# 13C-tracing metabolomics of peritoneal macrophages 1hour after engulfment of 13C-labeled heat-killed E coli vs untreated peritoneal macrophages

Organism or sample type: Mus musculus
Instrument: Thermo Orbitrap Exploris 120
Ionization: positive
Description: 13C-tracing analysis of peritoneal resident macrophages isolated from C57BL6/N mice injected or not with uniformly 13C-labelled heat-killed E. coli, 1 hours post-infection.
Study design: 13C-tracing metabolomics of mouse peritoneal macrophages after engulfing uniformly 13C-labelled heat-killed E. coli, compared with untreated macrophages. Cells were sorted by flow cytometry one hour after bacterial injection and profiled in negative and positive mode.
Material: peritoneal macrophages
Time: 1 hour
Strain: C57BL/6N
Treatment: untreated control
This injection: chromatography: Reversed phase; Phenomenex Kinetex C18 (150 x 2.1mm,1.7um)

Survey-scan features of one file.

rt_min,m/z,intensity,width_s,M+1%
1.52,98.512,2.8e7,1,-
1.53,99.512,2.2e6,11,-
1.54,141.959,4.8e6,1,-
1.54,89.507,1.3e7,2,-
1.55,110.020,5.9e6,2,1
1.55,89.507,1.3e7,2,-
1.55,113.964,4.3e6,5,-
1.56,182.985,5.6e6,6,-
1.57,98.512,2.8e7,2,-
1.57,158.961,5.3e6,24,-
1.57,141.959,4.9e6,5,4
1.57,186.956,1.9e6,2,-
1.58,97.515,1.8e6,21,-
1.59,141.959,4.9e6,2,-
1.59,99.014,1.8e6,3,-
1.59,159.969,2.6e6,25,-
1.59,186.956,1.8e6,3,6
1.62,98.512,2.7e7,1,-
1.62,110.020,6.6e6,5,-
1.64,89.507,1.3e7,1,-
1.64,113.964,4.2e6,2,-
1.66,110.020,9.4e6,2,-
1.67,98.512,3.1e7,1,6
1.69,89.507,1.6e7,2,-
1.70,98.512,3.3e7,2,-
1.70,110.020,1.4e7,2,0
1.71,113.964,5.5e6,2,-
1.71,97.515,2.0e6,6,-
1.75,110.020,2.2e7,1,-
1.75,114.092,3.9e6,2,7
1.76,89.507,2.1e7,2,-
1.76,99.512,1.9e6,15,-
1.78,98.512,4.3e7,2,-
1.78,89.507,2.2e7,2,-
1.78,113.964,8.5e6,5,3
1.78,110.020,3.5e7,3,-
1.79,98.512,4.4e7,1,-
1.79,110.020,4.8e7,2,-
1.79,97.515,2.7e6,6,-
1.80,102.034,1.8e6,7,-
1.80,113.964,9.4e6,2,-
1.81,89.507,2.2e7,1,-
1.82,111.020,5.4e6,6,-
1.82,89.507,2.3e7,1,-
1.83,99.014,3.0e6,22,-
1.84,89.507,2.5e7,4,-
1.84,97.515,2.6e6,2,-
1.84,131.974,2.1e6,31,2
1.84,111.020,5.9e6,1,-
1.84,98.512,4.3e7,3,-
1.85,110.020,5.5e7,1,-
1.85,99.014,2.6e6,2,-
1.85,98.014,1.9e6,16,-
1.85,89.507,2.4e7,5,-
1.85,113.964,9.6e6,5,-
1.86,154.990,1.2e7,14,4
1.86,182.985,1.2e7,17,2
1.87,110.020,5.6e7,2,-
1.88,97.515,2.5e6,2,-
1.88,109.023,3.5e6,10,-
1.88,110.522,5.1e6,15,-
1.89,403.233,1.8e6,84,19
1.90,110.020,5.7e7,6,-
1.90,111.020,7.0e6,2,1
1.91,98.512,3.7e7,3,-
1.91,112.018,2.6e6,17,-
1.93,109.522,2.4e6,15,-
1.93,522.356,1.9e6,2,28
1.93,89.507,1.9e7,5,-
1.94,98.512,2.8e7,5,-
1.94,427.267,9.5e6,2,24
1.94,274.274,4.9e6,2,17
1.94,109.023,3.2e6,6,-
1.94,387.274,2.0e6,2,20
1.94,405.285,1.7e6,2,26
1.95,482.324,4.3e6,3,24
1.96,407.756,1.9e6,11,-
1.97,296.146,2.0e6,2,28
1.97,496.340,1.1e7,2,26
1.99,110.020,3.7e7,5,0
1.99,371.316,2.1e6,9,28
2.00,331.248,5.4e6,2,19
2.00,295.227,2.6e6,2,19
2.00,353.230,2.1e6,2,18
2.00,89.507,9.5e6,2,-
2.01,427.267,4.6e6,2,25
2.01,405.285,2.1e6,2,23
2.01,89.507,8.8e6,3,-
2.02,522.356,2.7e6,2,28
2.03,98.512,1.4e7,2,-
2.05,163.112,3.4e6,2,10
2.06,343.286,2.0e6,14,41
2.06,295.227,1.8e6,2,18
2.07,331.248,4.7e6,2,19
2.07,703.575,4.4e6,17,44
2.07,353.230,3.0e6,2,20
2.07,758.570,4.2e6,21,-
2.07,85.076,2.6e6,1,-
2.07,788.617,2.1e6,20,50
2.08,760.585,1.2e7,59,-
2.08,732.554,6.8e6,18,43
2.08,734.570,4.9e6,15,-
2.08,813.685,2.2e6,16,51
2.08,98.512,6.8e6,5,-
2.08,466.329,1.8e6,3,27
2.09,110.020,1.2e7,3,-
2.09,735.574,2.2e6,16,-
2.09,759.573,1.9e6,21,-
2.10,158.154,1.6e7,2,10
2.12,415.212,1.3e7,2,28
2.12,432.238,9.8e6,2,26
2.12,437.194,4.8e6,2,26
2.14,85.076,2.9e6,2,-
2.15,439.314,2.0e6,2,45
2.15,761.589,5.8e6,59,-
2.15,179.107,4.1e6,2,10
2.15,400.342,8.0e6,2,24
2.16,728.516,2.9e6,2,41
2.16,402.358,2.2e6,2,23
2.16,332.331,1.8e6,2,26
2.17,684.490,3.6e6,2,38
2.17,640.463,4.7e6,2,37
2.17,426.358,2.0e6,2,26
2.18,596.437,5.3e6,2,31
2.18,552.411,4.8e6,2,30
2.19,508.385,4.5e6,2,28
2.19,464.358,3.5e6,2,28
2.19,420.332,2.1e6,2,25
2.20,85.076,3.0e6,3,3
2.20,83.061,1.8e6,1,-
2.20,284.331,2.5e6,2,23
2.21,326.378,9.1e6,2,23
2.21,786.601,5.7e6,60,49
2.21,98.512,2.9e6,2,-
2.22,195.102,2.9e7,2,12
2.22,167.070,6.3e6,2,9
2.25,85.076,2.6e6,3,-
2.26,370.355,2.9e6,9,-
2.26,110.020,6.6e6,4,-
2.27,98.512,2.9e6,9,-
2.28,369.352,9.3e6,9,-
2.29,83.061,4.3e6,1,2
2.29,110.020,6.4e6,1,-
2.30,267.172,2.0e6,2,13
2.33,430.389,2.6e6,2,29
2.34,306.264,2.3e6,2,19
2.34,399.251,9.7e6,2,19
2.34,421.233,3.0e6,2,19
2.35,85.076,4.2e6,1,-
2.35,83.061,2.8e6,1,-
2.37,130.159,2.1e6,15,-
2.38,144.982,4.8e6,12,-
2.42,85.076,4.9e6,2,-
2.42,83.061,3.5e6,3,-
2.46,85.076,2.6e6,1,-
2.47,102.128,1.7e6,11,-
2.48,85.076,2.1e6,1,3
2.48,144.982,4.1e6,2,-
2.50,110.020,3.3e6,4,-
2.51,130.159,2.4e6,9,-
2.52,85.076,3.2e6,2,-
2.52,110.020,2.9e6,1,-
2.54,83.061,2.8e6,1,-
2.54,378.321,1.9e6,2,23
2.58,144.982,5.5e6,7,-
2.60,110.020,5.2e6,4,-
2.60,424.363,2.6e6,3,24
2.60,380.337,3.1e6,3,21
2.61,85.076,3.5e6,1,-
2.61,83.061,2.4e6,1,-
2.63,98.512,2.3e6,17,-
2.64,102.128,1.9e6,8,-
2.64,338.342,2.2e6,3,22
2.65,83.061,2.9e6,2,3
2.66,85.076,3.6e6,2,-
2.66,81.045,2.7e6,43,-
2.67,98.512,2.9e6,1,-
2.67,110.020,7.0e6,1,-
2.67,130.159,2.6e6,11,-
2.67,102.128,2.0e6,3,-
2.67,89.507,1.9e6,8,-
2.67,74.096,1.9e6,12,3
2.70,83.061,1.9e6,1,-
2.72,89.507,2.0e6,3,-
2.72,110.020,7.4e6,1,-
2.72,98.512,3.2e6,3,-
2.72,102.128,1.8e6,2,-
2.73,83.061,4.2e6,1,-
2.74,110.020,7.0e6,2,-
2.74,98.512,3.0e6,6,-
2.74,182.985,1.8e6,15,-
2.74,89.507,1.8e6,5,-
2.75,394.353,2.4e6,4,22
2.77,110.020,6.4e6,3,-
2.77,74.096,1.9e6,2,-
2.77,102.128,1.8e6,5,-
2.78,85.076,2.7e6,1,-
2.79,83.061,2.8e6,2,-
2.81,130.159,2.5e6,11,-
2.81,74.096,2.0e6,8,-
2.82,85.076,3.9e6,1,-
2.82,83.061,2.6e6,2,-
2.84,85.076,6.2e6,1,-
2.85,110.020,6.1e6,3,-
2.86,85.076,1.9e6,1,-
2.88,256.263,2.1e6,2,15
2.88,83.061,2.4e6,2,-
2.90,102.128,2.1e6,8,-
2.91,110.020,5.7e6,2,-
2.92,83.061,2.2e6,2,3
2.97,110.020,5.9e6,2,-
2.97,130.159,2.5e6,4,-
2.97,98.512,2.4e6,5,-
3.00,110.020,5.6e6,6,-
3.02,85.076,2.4e6,1,-
3.02,98.512,2.3e6,1,-
3.03,83.061,2.5e6,1,-
3.07,144.982,6.5e6,11,-
3.07,98.512,2.3e6,4,-
3.08,85.076,3.1e6,2,-
3.08,83.061,2.2e6,2,5
3.08,110.020,4.9e6,2,-
3.09,782.567,9.1e6,2,45
3.09,808.583,4.5e6,2,51
3.09,754.536,3.6e6,2,45
3.09,756.552,2.2e6,2,44
3.09,182.985,1.8e6,18,-
3.10,98.512,2.1e6,5,-
3.12,83.061,2.1e6,1,-
3.13,367.336,2.2e6,4,29
3.15,85.076,3.5e6,1,-
3.15,83.061,2.0e6,1,2
3.16,130.159,2.6e6,12,-
3.17,102.128,2.0e6,10,-
3.17,144.982,6.7e6,5,-
3.17,110.020,4.8e6,3,-
3.17,146.980,3.4e6,52,-
3.20,98.512,2.1e6,2,-
3.20,130.159,2.4e6,1,-
3.21,83.061,2.3e6,1,-
3.22,102.128,2.0e6,3,-
3.23,85.076,2.4e6,1,-
3.24,144.982,7.3e6,8,-
3.24,146.980,3.6e6,9,-
3.25,130.159,2.8e6,7,-
3.25,110.020,5.1e6,4,-
3.25,98.512,2.2e6,3,-
3.28,110.020,4.8e6,2,-
3.29,85.076,2.9e6,1,-
3.31,85.076,3.5e6,2,-
3.31,83.061,2.2e6,1,-
3.32,182.985,1.8e6,3,-
3.32,98.512,2.1e6,3,-
3.34,85.076,2.9e6,1,4
3.35,83.061,2.6e6,1,3
3.38,85.076,1.8e6,1,-
3.39,110.020,5.0e6,2,-
3.40,85.076,4.5e6,1,-
3.40,83.061,2.8e6,2,-
3.42,110.020,4.8e6,1,-
3.42,98.512,2.2e6,4,-
3.42,85.076,4.0e6,1,-
3.43,98.512,2.4e6,2,-
3.44,85.076,2.9e6,1,-
3.46,110.020,5.1e6,2,-
3.47,144.982,7.2e6,9,-
3.53,85.076,3.3e6,3,-
3.55,110.020,5.6e6,8,-
3.55,85.076,3.1e6,1,-
3.56,98.512,2.4e6,6,-
3.56,144.982,7.7e6,8,-
3.57,85.076,2.5e6,1,-
3.57,83.061,2.1e6,1,-
3.62,85.076,3.3e6,2,-
3.63,110.020,5.0e6,2,-
3.63,182.985,1.9e6,18,-
3.64,85.076,3.9e6,1,-
3.66,536.166,2.4e7,6,50
3.66,110.020,5.5e6,4,-
3.66,74.096,2.1e6,16,-
3.69,83.061,4.3e6,1,2
3.69,81.045,3.8e6,13,2
3.69,128.118,1.9e6,1,6
3.69,124.087,1.9e6,1,7
3.69,99.056,1.8e6,1,-
3.70,85.076,4.2e6,2,5
3.71,110.020,4.9e6,2,-
3.71,130.159,6.1e6,2,8
3.71,102.128,3.9e6,7,4
3.71,226.952,3.6e6,2,4
3.72,144.982,4.0e7,1,4
3.72,782.568,5.8e6,5,50
3.72,808.584,3.0e6,5,49
3.72,754.536,2.2e6,5,53
3.72,121.966,1.8e6,1,-
3.72,760.586,1.3e7,2,45
3.72,786.601,6.9e6,2,45
3.72,732.555,5.8e6,2,43
3.72,98.512,5.3e6,5,-
3.72,758.570,3.1e6,2,46
3.72,734.571,3.0e6,2,48
3.72,703.575,1.9e6,2,42
3.73,154.990,1.9e7,1,-
3.73,205.017,4.2e6,1,-
3.74,111.020,3.0e7,2,-
3.74,94.045,6.2e6,2,-
3.74,77.999,4.1e6,1,-
3.74,82.537,2.2e6,1,-
3.74,89.507,1.7e8,1,-
3.74,109.522,4.5e7,1,-
3.74,180.990,1.2e7,1,-
3.74,420.764,6.3e6,4,53
3.74,111.522,3.5e6,1,-
3.74,406.748,2.9e6,4,-
3.74,89.008,3.1e7,1,-
3.74,163.991,1.1e7,3,-
3.74,153.993,9.7e6,1,9
3.74,118.528,9.3e6,1,-
3.74,68.993,6.5e6,2,-
3.74,433.819,1.8e6,2,37
3.75,182.985,3.2e8,3,5
3.75,89.507,2.2e8,2,-
3.75,141.959,1.2e8,3,3
3.75,287.889,7.7e7,2,5
3.75,328.915,6.4e7,2,7
3.75,181.988,4.8e7,2,8
3.75,109.023,3.6e7,2,-
3.75,286.892,3.4e7,1,-
3.75,327.918,2.6e7,1,-
3.75,140.962,2.3e7,2,3
3.75,205.017,2.1e7,2,7
3.75,305.899,2.0e7,2,5
3.75,180.990,1.9e7,2,5
3.75,99.014,1.9e7,1,-
3.75,97.515,1.7e7,4,-
3.75,407.756,1.2e7,4,48
3.75,326.920,1.1e7,2,-
3.75,285.894,1.0e7,2,-
3.75,146.980,9.8e6,1,-
3.75,138.995,9.7e6,2,-
3.75,139.988,7.1e6,2,-
3.75,139.963,6.9e6,3,-
3.75,90.507,6.7e6,1,-
3.75,152.995,6.1e6,2,6
3.75,99.013,5.7e6,10,-
3.75,359.819,4.7e6,2,-
3.75,224.012,4.4e6,3,9
3.75,99.011,3.4e6,1,-
3.75,432.822,3.0e6,2,-
3.75,303.904,2.8e6,2,-
3.75,111.968,2.8e6,7,-
3.75,284.896,2.1e6,2,-
3.75,157.974,1.9e6,3,-
3.75,110.020,5.7e8,2,0
3.75,154.990,1.2e8,6,4
3.75,111.020,8.7e7,3,-
3.75,109.522,8.2e7,2,2
3.75,113.964,5.7e7,2,2
3.75,110.522,5.1e7,4,-
3.75,98.014,5.0e7,2,-
3.75,159.969,3.7e7,3,3
3.75,99.512,1.7e7,4,-
3.75,110.521,1.2e7,5,-
3.75,186.981,9.4e6,2,6
3.75,112.967,8.6e6,2,-
3.75,77.999,8.2e6,1,-
3.75,131.974,7.4e6,5,-
3.75,158.972,7.0e6,1,-
3.75,304.902,7.0e6,1,-
3.75,393.740,5.9e6,4,39
3.75,100.510,5.7e6,3,-
3.75,113.017,5.2e6,3,-
3.75,167.013,4.9e6,1,-
3.75,393.298,4.3e6,3,22
3.75,132.531,3.8e6,3,-
3.75,434.305,3.7e6,4,19
3.75,125.986,3.4e6,3,-
3.75,480.721,3.2e6,3,62
3.75,246.862,3.1e6,2,-
3.75,271.916,3.0e6,2,-
3.75,112.520,3.0e6,2,-
3.75,200.996,2.9e6,4,-
3.75,493.729,2.8e6,3,46
3.75,91.505,2.7e6,2,-
3.75,200.001,2.6e6,2,-
3.75,87.004,2.5e6,5,-
3.75,131.035,2.5e6,4,-
3.75,90.005,2.3e6,4,-
3.75,185.983,2.3e6,1,-
3.75,415.261,2.2e6,4,23
3.75,196.017,2.2e6,6,-
3.75,407.257,2.2e6,3,-
3.75,137.987,2.1e6,4,-
3.75,209.013,2.1e6,2,-
3.75,466.705,1.9e6,2,37
3.75,415.763,1.9e6,3,27
3.75,165.991,1.8e6,3,-
3.76,89.507,2.1e8,1,-
3.76,130.533,2.0e7,4,-
3.76,131.534,1.1e7,2,-
